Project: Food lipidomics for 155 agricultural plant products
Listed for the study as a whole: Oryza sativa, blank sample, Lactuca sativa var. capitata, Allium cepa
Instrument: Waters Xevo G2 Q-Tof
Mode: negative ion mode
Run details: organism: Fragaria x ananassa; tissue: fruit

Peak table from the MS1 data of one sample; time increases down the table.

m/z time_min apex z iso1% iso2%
159.979 10.08 1.1e2 - - -
324.711 10.08 2.2e2 - - -
142.886 10.09 2.7e2 - - -
695.454 10.09 2.4e2 - - -
255.824 10.09 2.2e2 - - -
219.838 10.09 1.5e2 - - -
101.931 10.09 1.4e2 - - -
144.882 10.09 3.9e2 - - -
123.054 10.10 2.1e2 - - -
112.998 10.10 1.2e2 - - -
286.763 10.10 8.6e1 - - -
124.048 10.10 4.0e2 - - -
195.807 10.10 2.7e2 - - -
199.807 10.10 2.2e2 - - -
319.233 10.10 1.7e2 - - -
187.944 10.11 2.4e2 - - -
148.053 10.12 2.1e2 - - -
146.967 10.13 4.2e2 - - -
197.810 10.13 3.1e2 - - -
754.428 10.14 2.0e2 - - -
319.230 10.14 1.5e2 - - -
137.002 10.14 1.2e2 - - -
324.713 10.14 1.0e2 - - -
101.932 10.14 2.2e2 - - -
221.842 10.14 1.8e2 - - -
318.716 10.15 1.0e2 - - -
123.057 10.15 8.8e1 - - -
195.814 10.16 3.6e2 - - -
115.919 10.16 2.2e2 - - -
320.714 10.17 3.7e2 - - -
115.003 10.17 3.5e2 - - -
139.006 10.17 1.6e2 - - -
300.201 10.17 1.4e2 - - -
142.880 10.17 1.1e2 - - -
144.881 10.17 2.8e2 - - -
158.890 10.17 1.3e2 - - -
157.927 10.18 1.2e2 - - -
111.012 10.19 1.8e2 - - -
159.971 10.19 1.1e2 - - -
257.822 10.20 4.1e2 - - -
